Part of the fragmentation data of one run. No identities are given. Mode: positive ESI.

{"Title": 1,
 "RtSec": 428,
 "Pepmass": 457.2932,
 "ms2": [[158.078, 12], [165.089, 11], [168.997, 8], [196.127, 8], [235.169, 6], [241.162, 11], [285.153, 7], [317.201, 5], [341.182, 9], [341.219, 14], [345.178, 10], [350.261, 5], [361.209, 8], [377.190, 8], [395.202, 10], [396.326, 4], [400.215, 7], [457.294, 100]]}

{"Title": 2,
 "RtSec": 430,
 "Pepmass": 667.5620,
 "ms2": [[115.084, 100], [116.071, 16], [133.093, 9], [159.076, 7], [183.077, 10], [213.013, 8], [237.224, 8], [267.019, 6], [276.908, 6], [333.097, 6], [333.283, 11], [334.281, 9], [346.704, 7], [349.289, 6], [351.302, 54], [352.287, 29], [353.279, 7], [369.305, 21], [369.365, 6], [370.316, 10], [371.320, 7], [387.320, 8], [453.266, 7], [540.015, 6], [622.032, 62], [623.034, 10], [652.515, 7], [667.565, 26]]}

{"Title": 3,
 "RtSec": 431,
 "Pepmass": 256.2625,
 "ms2": [[102.088, 11], [114.092, 5], [132.090, 4], [135.116, 5], [139.110, 3], [144.137, 3], [156.069, 4], [158.148, 4], [161.130, 3], [172.155, 3], [175.145, 6], [177.161, 2], [201.171, 1], [256.260, 100]]}

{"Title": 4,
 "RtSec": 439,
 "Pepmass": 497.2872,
 "ms2": [[133.085, 2], [167.073, 4], [183.114, 3], [184.073, 3], [185.081, 3], [190.835, 1], [241.136, 1], [245.122, 3], [284.153, 2], [287.260, 2], [293.097, 2], [311.178, 1], [311.288, 2], [329.201, 3], [360.932, 2], [383.172, 2], [384.171, 4], [435.272, 5], [443.079, 2], [470.145, 2], [495.278, 7], [497.284, 100]]}

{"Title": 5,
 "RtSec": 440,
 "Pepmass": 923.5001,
 "ms2": [[148.071, 1], [174.875, 1], [187.065, 1], [193.084, 1], [230.139, 1], [258.144, 1], [428.278, 1], [446.236, 1], [447.226, 1], [457.274, 1], [477.256, 1], [534.157, 1], [543.267, 1], [544.151, 1], [611.965, 1], [644.012, 1], [653.665, 1], [671.380, 1], [707.400, 1], [745.357, 1], [802.422, 1], [841.021, 1], [879.040, 1], [906.529, 1], [919.414, 1], [919.626, 1], [921.479, 1], [923.499, 100]]}

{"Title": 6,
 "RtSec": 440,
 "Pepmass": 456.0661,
 "ms2": [[101.053, 5], [131.089, 5], [136.019, 6], [148.020, 18], [150.037, 6], [154.067, 10], [167.982, 9], [179.969, 6], [179.993, 27], [180.999, 24], [182.005, 13], [182.986, 6], [191.991, 22], [207.003, 100], [207.048, 8], [208.018, 8], [209.000, 10], [228.077, 5], [255.099, 22], [256.096, 16], [257.119, 5], [272.057, 17], [273.048, 7], [289.081, 72], [290.083, 18], [291.083, 11], [312.986, 5], [454.269, 7]]}

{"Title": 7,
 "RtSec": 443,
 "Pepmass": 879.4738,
 "ms2": [[158.125, 4], [217.150, 5], [246.840, 4], [263.932, 3], [266.252, 5], [331.212, 4], [352.841, 3], [431.212, 5], [442.284, 4], [451.271, 4], [457.253, 3], [519.262, 5], [531.259, 4], [563.155, 3], [570.032, 3], [583.348, 3], [586.658, 4], [609.764, 4], [674.273, 2], [711.513, 6], [735.523, 3], [763.478, 5], [821.453, 3], [826.388, 2], [859.469, 4], [866.427, 7], [877.570, 3], [879.475, 100]]}

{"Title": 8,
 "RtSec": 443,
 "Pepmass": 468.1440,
 "ms2": [[103.056, 12], [104.062, 6], [105.067, 90], [153.053, 8], [167.989, 14], [173.113, 7], [196.083, 6], [197.097, 6], [209.089, 10], [217.072, 6], [219.119, 7], [223.108, 6], [260.009, 6], [281.191, 6], [286.033, 13], [287.144, 29], [311.292, 14], [312.298, 20], [329.325, 6], [330.300, 6], [356.008, 6], [364.081, 100], [365.084, 29], [368.354, 25], [369.368, 10], [401.828, 6], [423.239, 7], [468.145, 55]]}

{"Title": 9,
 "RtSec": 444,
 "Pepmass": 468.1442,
 "ms2": [[103.048, 8], [105.067, 100], [106.073, 26], [141.086, 10], [165.046, 7], [165.086, 8], [167.983, 9], [193.045, 9], [211.895, 8], [223.102, 11], [260.018, 15], [286.035, 12], [287.040, 7], [287.145, 10], [288.147, 11], [291.169, 9], [311.296, 23], [343.186, 9], [364.078, 48], [365.080, 29], [366.075, 16], [368.351, 51], [390.099, 11], [397.228, 12], [466.302, 8], [466.394, 8], [466.542, 8], [468.143, 79]]}

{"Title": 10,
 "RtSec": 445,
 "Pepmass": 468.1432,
 "ms2": [[102.089, 5], [103.052, 9], [105.068, 100], [106.072, 15], [107.074, 5], [117.069, 5], [137.044, 6], [137.061, 12], [170.933, 5], [195.018, 5], [209.094, 7], [221.093, 9], [223.109, 10], [255.085, 6], [260.020, 7], [286.036, 16], [287.137, 15], [288.143, 8], [311.290, 33], [328.321, 7], [343.193, 9], [348.175, 6], [364.084, 74], [365.083, 22], [368.353, 25], [369.334, 5], [390.103, 14], [468.144, 75]]}

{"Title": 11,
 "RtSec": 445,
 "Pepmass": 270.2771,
 "ms2": [[102.088, 13], [116.105, 12], [130.012, 6], [130.138, 3], [130.156, 4], [135.116, 6], [144.136, 5], [158.183, 5], [172.170, 5], [190.158, 6], [197.092, 5], [203.105, 5], [221.875, 3], [238.135, 4], [270.275, 100]]}

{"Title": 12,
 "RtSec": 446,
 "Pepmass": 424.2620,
 "ms2": [[103.054, 8], [105.067, 100], [105.109, 2], [106.072, 16], [119.083, 3], [127.067, 2], [147.078, 4], [159.082, 2], [179.068, 6], [184.069, 3], [184.971, 3], [192.054, 2], [193.079, 1], [219.119, 3], [223.112, 6], [225.124, 5], [251.143, 35], [251.186, 3], [252.148, 3], [254.048, 2], [262.078, 2], [301.162, 7], [329.186, 10], [330.189, 2], [365.037, 2], [397.225, 2], [398.223, 2], [401.045, 2]]}

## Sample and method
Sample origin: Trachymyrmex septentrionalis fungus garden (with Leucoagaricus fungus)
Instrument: maXis
Sample: extract: dichloromethane-methanol 2:1; health: healthy; method: UPLC C18 reversed phase, maXis Q-TOF, ESI positive; latitude and longitude as deposited: 34.92 N, 79.35 W; setting: North Carolina (colony collection site); material: fungus garden
Project: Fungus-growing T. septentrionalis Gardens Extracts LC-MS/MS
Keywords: Trachymyrmex septentrionalis
Accession: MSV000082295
